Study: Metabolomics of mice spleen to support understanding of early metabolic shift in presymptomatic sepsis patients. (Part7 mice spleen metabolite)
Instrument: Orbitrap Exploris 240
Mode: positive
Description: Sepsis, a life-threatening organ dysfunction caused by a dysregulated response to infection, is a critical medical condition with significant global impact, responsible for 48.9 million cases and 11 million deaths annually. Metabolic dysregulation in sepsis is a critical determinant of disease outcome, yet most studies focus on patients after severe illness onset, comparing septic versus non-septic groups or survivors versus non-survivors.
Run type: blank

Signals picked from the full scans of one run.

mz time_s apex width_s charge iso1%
73.065 5 2.6e6 4 - -
117.959 9 1.1e6 4 - -
150.969 11 1.3e6 12 1 2
132.958 12 2.2e6 12 1 2
117.959 12 1.6e6 6 - -
79.956 12 4.9e5 22 - -
159.013 17 7.6e5 33 1 4
117.959 29 1.4e6 14 - -
89.964 29 5.1e5 9 - -
117.959 37 1.6e6 8 - -
89.964 37 6.0e5 8 - -
89.964 51 7.2e5 17 - -
203.223 55 7.5e5 4 1 11
117.959 57 1.6e6 5 - -
84.960 61 5.9e5 3 - -
117.959 69 1.7e6 21 - -
153.092 74 7.1e5 3 - -
89.964 77 8.2e5 26 - -
117.959 82 1.7e6 8 - -
171.169 83 3.6e8 3 1 8
103.039 83 2.1e6 3 - -
341.330 83 5.5e5 2 - -
170.163 84 4.4e6 3 - -
69.137 84 1.2e6 3 - -
172.167 84 1.1e6 3 - -
111.148 84 6.8e5 3 - -
118.086 91 1.1e6 89 - -
89.964 92 7.5e5 23 - -
117.959 93 1.6e6 9 - -
162.956 93 7.0e5 3 - -
462.825 93 5.4e5 11 1 16
74.096 103 1.0e6 3 1 6
80.049 105 7.2e5 11 - -
117.959 108 1.5e6 7 - -
80.049 111 1.4e6 6 - -
222.112 113 1.2e6 8 1 14
224.128 115 8.4e6 9 1 13
80.049 116 1.3e6 14 - -
89.964 118 6.1e5 5 - -
117.959 124 1.5e6 6 - -
89.964 124 6.5e5 8 - -
89.964 131 7.4e5 11 - -
117.959 141 1.4e6 3 - -
117.959 144 1.5e6 4 - -
89.964 144 7.3e5 7 1 3
89.964 151 8.2e5 10 - -
135.969 151 4.7e5 40 - -
117.959 152 1.6e6 6 - -
89.964 162 7.7e5 9 - -
117.959 163 1.6e6 9 - -
89.964 171 7.8e5 7 - -
117.959 172 1.6e6 9 - -
89.964 181 8.0e5 7 - -
117.959 182 1.7e6 8 1 2
89.964 191 7.6e5 8 - -
117.959 197 1.5e6 8 - -
89.964 202 7.4e5 8 - -
117.959 204 1.6e6 24 - -
89.964 221 7.8e5 24 - -
135.969 221 4.4e5 40 - -
89.964 231 8.2e5 6 - -
135.969 231 4.4e5 30 - -
117.959 232 1.6e6 6 - -
117.959 237 1.6e6 12 - -
89.964 237 7.6e5 5 - -
96.159 239 2.2e6 2 - -
142.165 242 9.3e6 4 1 7
96.159 242 4.8e6 4 1 5
141.158 242 1.3e6 5 - -
95.153 242 7.3e5 5 1 5
89.964 247 7.2e5 10 - -
117.959 249 1.5e6 5 - -
118.086 250 1.2e6 174 1 6
117.959 252 1.5e6 11 - -
222.112 253 3.4e6 6 1 14
80.049 255 2.0e6 4 1 6
224.128 258 2.1e7 6 1 13
80.049 258 2.4e6 6 - -
167.091 262 7.4e5 14 1 7
189.073 262 5.5e5 11 - -
146.118 262 4.5e5 10 1 7
152.107 263 4.5e5 8 1 11
117.959 264 1.2e6 4 - -
117.959 268 1.3e6 9 - -
117.959 275 1.2e6 9 - -
117.959 283 1.1e6 6 - -
194.118 285 8.0e6 8 1 12
252.159 292 1.1e6 7 1 15
132.958 294 8.7e5 40 - -
80.049 304 7.4e5 20 - -
223.117 306 1.1e6 23 - -
118.086 312 1.0e6 19 - -
132.958 313 1.0e6 20 - -
208.133 314 1.2e6 6 1 13
151.096 315 1.1e6 11 1 7
282.114 317 1.5e6 4 2 28
563.222 317 4.8e5 4 1 30
245.100 318 4.8e5 7 - -
192.138 320 9.2e5 4 1 11
118.086 323 9.7e5 11 - -
80.049 326 6.5e5 8 - -
117.959 327 8.0e5 18 - -
69.045 329 4.9e5 61 - -
252.159 330 8.6e5 6 1 16
128.131 330 1.3e7 4 - -
127.125 330 2.5e6 4 - -
80.049 330 6.2e5 3 - -
174.136 332 8.1e7 3 1 9
173.130 332 5.1e6 3 - -
196.118 332 2.1e6 3 1 10
157.110 332 1.2e6 3 1 10
274.061 332 1.1e6 3 1 9
132.958 332 1.1e6 16 - -
574.313 332 8.8e5 2 - -
573.306 332 6.5e5 3 - -
401.185 332 6.3e5 3 - -
156.104 332 5.9e5 3 - -
746.435 332 5.5e5 4 - -
137.087 332 4.6e5 3 - -
126.118 332 4.4e5 3 - -
80.049 333 6.4e5 13 - -
118.086 335 9.5e5 7 - -
69.045 335 4.8e5 6 - -
195.123 341 5.3e6 4 1 8
133.086 341 5.4e5 4 1 8
80.049 346 6.0e5 129 - -
269.159 348 4.4e5 5 1 12
253.128 355 6.0e5 4 - -
132.958 357 1.2e6 23 - -
239.149 360 5.1e6 4 1 11
225.121 368 6.8e5 5 1 10
159.065 369 4.3e6 4 1 7
199.058 369 2.3e6 5 1 7
314.181 369 4.5e5 3 1 12
117.055 370 8.6e5 3 1 11
316.212 370 5.1e5 3 1 15
117.055 371 1.6e6 3 1 6
155.154 373 6.5e6 4 1 10
283.175 373 2.8e6 3 1 12
300.202 373 2.2e6 3 1 14
358.207 379 5.6e5 3 1 16
130.159 382 2.0e6 3 1 9
344.228 382 3.7e6 3 1 16
327.201 382 1.1e6 3 1 16
114.091 383 9.6e5 6 1 6
272.186 383 8.7e5 3 1 16
402.233 386 6.5e5 4 1 17
388.254 389 6.2e6 3 1 19
205.083 389 1.1e6 4 1 11
117.070 389 9.3e5 4 1 9
371.228 389 5.2e5 3 1 21
227.175 391 3.4e6 3 1 12
174.149 392 9.2e5 3 1 9
446.260 392 4.6e5 3 1 19
372.202 393 4.4e5 3 - -
432.280 395 3.2e6 3 1 19
385.136 396 7.1e6 3 2 40
476.307 400 2.5e6 3 1 23
132.958 403 1.3e6 51 - -
520.333 403 2.0e6 3 1 24
275.113 404 8.2e5 5 - -
186.149 405 4.5e5 3 - -
340.260 405 6.3e5 3 1 19
206.154 405 5.0e5 3 1 14
315.105 407 6.1e5 5 1 12
233.102 407 4.6e5 4 1 7
564.359 407 1.6e6 3 1 27
193.143 408 4.4e5 6 1 10
608.385 410 1.1e6 3 1 27
170.118 411 3.7e6 3 1 10
188.128 411 7.2e5 3 - -
210.110 411 7.0e5 3 - -
194.115 412 1.8e6 5 - -
226.141 412 9.1e5 5 1 11
173.117 412 6.3e5 5 1 10
172.133 413 2.2e6 5 1 9
155.107 413 1.1e6 5 1 10
652.412 413 7.4e5 3 1 34
159.065 414 5.9e6 3 1 7
236.113 414 4.5e6 3 1 10
267.131 414 2.3e6 3 1 11
200.128 414 1.9e6 3 1 9
245.149 414 6.5e5 3 - -
241.068 414 5.0e5 3 - -
696.438 415 4.7e5 3 - -
217.107 415 1.8e6 3 1 10
276.181 417 1.2e6 3 - -
379.249 417 6.7e5 3 2 42
294.179 417 4.9e5 3 - -
227.175 417 4.5e5 4 - -
132.958 419 1.5e6 11 - -
401.262 419 8.5e5 3 2 38
320.207 420 1.4e6 3 1 18
423.275 421 9.7e5 3 2 36
445.288 423 9.4e5 3 2 44
203.121 424 6.1e5 4 1 13
364.233 424 5.9e5 3 - -
467.301 424 8.8e5 3 2 55
489.315 426 9.3e5 3 2 43
88.022 426 7.9e5 3 - -
511.327 427 9.5e5 3 2 43
241.204 427 2.7e6 3 2 32
159.065 428 2.8e6 5 1 8
533.341 428 1.0e6 3 2 46
280.238 428 6.6e5 3 - -
352.160 429 3.0e7 3 1 15
275.113 429 1.4e7 3 1 13
357.116 429 6.8e6 3 1 14
366.176 429 1.1e6 3 - -
555.354 429 9.7e5 3 2 46
219.138 429 9.4e5 3 - -
373.090 429 9.1e5 3 - -
335.134 429 6.0e5 3 - -
229.143 429 4.7e5 3 - -
229.227 429 9.5e5 3 - -
241.141 429 4.6e5 4 - -
577.367 430 7.2e5 3 2 60
209.201 431 7.8e6 3 1 13
223.130 431 6.7e5 4 - -
599.380 431 6.6e5 3 2 58
621.393 431 5.2e5 3 - -
251.185 433 1.9e6 6 1 15
273.167 433 4.6e5 5 - -
218.211 433 5.1e6 3 1 12
233.115 433 4.9e5 3 - -
183.078 435 3.1e6 3 - -
103.039 435 1.3e6 3 - -
177.112 435 1.3e6 3 - -
155.047 435 1.3e6 3 - -
199.094 435 8.3e5 3 - -
121.050 435 5.5e5 3 - -
127.015 435 4.9e5 3 - -
161.096 436 3.4e6 3 - -
488.158 436 1.1e6 4 2 52
179.107 436 8.6e5 3 - -
189.037 436 7.6e5 3 - -
181.071 436 7.4e5 3 - -
163.061 436 6.5e5 4 - -
336.165 436 5.0e5 3 - -
88.022 437 1.1e6 3 - -
151.112 437 8.3e5 4 - -
223.130 437 7.7e5 3 - -
179.961 437 6.7e5 3 - -
202.144 437 5.4e5 3 - -
133.101 437 4.8e5 4 - -
93.070 437 4.7e5 3 - -
171.102 437 4.5e5 4 - -
231.207 437 2.5e6 3 - -
225.043 437 2.0e6 3 - -
211.094 437 8.2e5 3 - -
265.035 437 7.5e5 3 - -
203.128 437 5.2e5 3 - -
189.112 437 5.0e5 5 - -
367.238 438 2.5e6 3 - -
163.133 439 1.6e7 3 1 9
107.070 439 7.1e6 3 - -
89.060 439 5.0e6 3 - -
227.125 439 1.7e6 3 - -
101.096 439 1.7e6 3 - -
172.133 439 1.7e6 3 - -
185.115 439 1.1e6 3 - -
155.107 439 8.0e5 7 - -
195.099 439 6.8e5 3 - -
83.086 439 5.2e5 3 - -
198.149 442 9.6e5 3 - -
839.318 442 8.6e5 3 - -
783.501 442 8.4e5 3 - -
171.149 443 3.3e7 3 1 10
322.210 443 5.0e6 3 1 14
300.228 443 3.9e6 3 1 15
255.207 443 2.5e6 3 - -
89.071 443 1.7e6 3 - -
177.127 443 8.3e5 3 - -
839.390 443 6.3e5 3 - -
186.149 443 5.0e5 5 - -
200.164 443 5.5e6 3 1 12
254.173 443 2.8e6 3 - -
222.146 443 1.9e6 3 - -
183.138 443 1.2e6 3 - -
207.159 443 7.4e5 3 - -
165.127 443 4.8e5 3 - -
225.043 444 1.3e6 3 - -
95.085 444 1.0e6 3 - -
201.148 444 6.2e5 3 - -
885.197 444 5.7e5 3 - -
289.212 445 1.2e6 3 - -
805.064 445 6.3e5 3 - -
774.798 445 5.0e5 3 - -
243.207 445 6.5e5 3 - -
804.939 445 5.7e5 4 - -
350.181 446 2.1e6 3 - -
355.137 446 1.2e6 3 - -
309.227 449 8.4e5 5 - -
255.157 449 5.4e5 3 - -
293.196 452 4.5e5 4 - -
187.126 453 1.1e7 3 1 10
212.164 453 1.2e6 3 - -
214.090 454 3.2e6 3 - -
236.072 454 7.5e5 3 - -
197.152 455 8.3e5 3 - -
158.027 455 7.6e5 4 - -
109.065 455 6.4e5 3 - -
151.112 455 4.4e5 3 - -
364.197 455 7.9e6 3 1 19
369.152 455 3.6e6 3 - -
287.149 455 2.1e6 3 - -
214.180 455 2.0e6 3 - -
347.170 455 1.0e6 3 - -
268.188 455 1.0e6 3 - -
236.162 455 6.0e5 3 - -
203.128 457 7.5e5 3 - -
216.196 457 7.3e5 3 - -
181.122 458 9.7e5 3 - -
483.304 458 8.5e5 3 - -
461.291 458 7.6e5 3 - -
246.243 459 6.0e6 3 1 15
527.330 459 9.1e5 3 2 61
505.317 459 7.4e5 3 - -
87.044 459 2.2e6 3 - -
205.143 459 1.2e6 3 - -
381.254 459 1.1e6 3 - -
571.357 459 5.8e5 3 - -
87.080 460 1.0e7 4 - -
241.141 460 6.7e5 3 - -
186.149 460 6.3e5 3 - -
279.204 460 4.4e5 3 - -
332.161 461 2.5e6 3 - -
257.222 461 1.3e6 3 - -
315.134 461 7.2e5 3 - -
337.116 461 6.9e5 3 - -
144.138 461 6.2e5 3 - -
163.075 461 7.5e5 5 - -
259.238 463 1.7e6 3 - -
226.180 463 1.3e7 3 1 15
244.191 463 5.0e6 3 - -
266.173 463 2.6e6 3 - -
200.165 463 4.4e5 3 - -
299.062 464 1.4e6 3 - -
339.054 464 6.0e5 3 - -
378.212 465 1.4e6 3 - -
495.224 465 1.3e6 4 - -
228.196 465 7.7e7 3 1 14
250.178 465 2.5e7 4 1 13
282.204 465 2.2e7 3 1 15
87.080 465 2.0e7 5 - -
211.169 465 6.6e6 3 1 15
193.159 465 6.1e6 3 1 14
175.148 465 3.7e6 3 1 13
229.180 465 2.8e6 3 1 12
266.152 465 2.6e6 4 1 16
202.078 465 1.6e6 34 - -
298.178 465 1.5e6 3 - -
243.195 465 1.5e6 3 - -
177.055 465 1.1e6 3 - -
242.212 465 1.1e6 3 - -
227.212 465 8.5e5 3 - -
109.101 465 7.9e5 5 - -
203.086 465 4.5e5 10 - -
246.222 465 4.4e5 3 - -
97.101 465 4.4e5 5 - -
199.180 465 4.4e5 4 - -
95.085 466 5.8e5 7 - -
163.039 466 5.3e5 5 - -
163.112 466 4.8e5 3 - -
255.159 467 4.4e5 3 - -
346.222 469 7.6e5 3 - -
224.063 469 3.4e6 3 - -
264.055 469 5.8e5 3 - -
223.064 470 2.7e7 3 - -
263.056 470 4.4e6 3 - -
225.061 470 2.5e6 3 - -
448.218 470 1.9e6 3 - -
225.043 470 9.8e5 3 - -
237.079 470 6.1e5 3 - -
240.196 470 4.8e5 3 - -
170.154 471 8.9e5 3 - -
237.157 471 7.1e5 3 - -
265.104 471 1.0e6 3 - -
308.170 471 6.8e5 3 - -
81.070 471 5.2e5 3 - -
158.154 472 4.9e6 3 - -
317.243 472 7.4e5 3 - -
73.065 473 7.6e6 5 - -
72.081 473 5.4e6 129 - -
87.078 473 6.6e5 3 - -
327.008 473 1.8e7 3 1 9
251.000 473 5.8e6 3 1 6
331.002 473 5.4e6 3 1 11
174.992 473 1.4e6 4 - -
534.254 473 1.1e6 3 - -
348.990 473 7.2e5 3 - -
350.987 473 6.2e5 3 - -
254.994 473 6.1e5 3 - -
98.984 473 5.0e5 3 - -
176.989 473 4.9e5 3 - -
392.228 474 5.5e5 3 - -
87.080 476 2.7e7 11 - -
202.180 476 6.8e5 3 - -
242.211 476 4.7e5 3 - -
73.065 477 8.3e6 40 - -
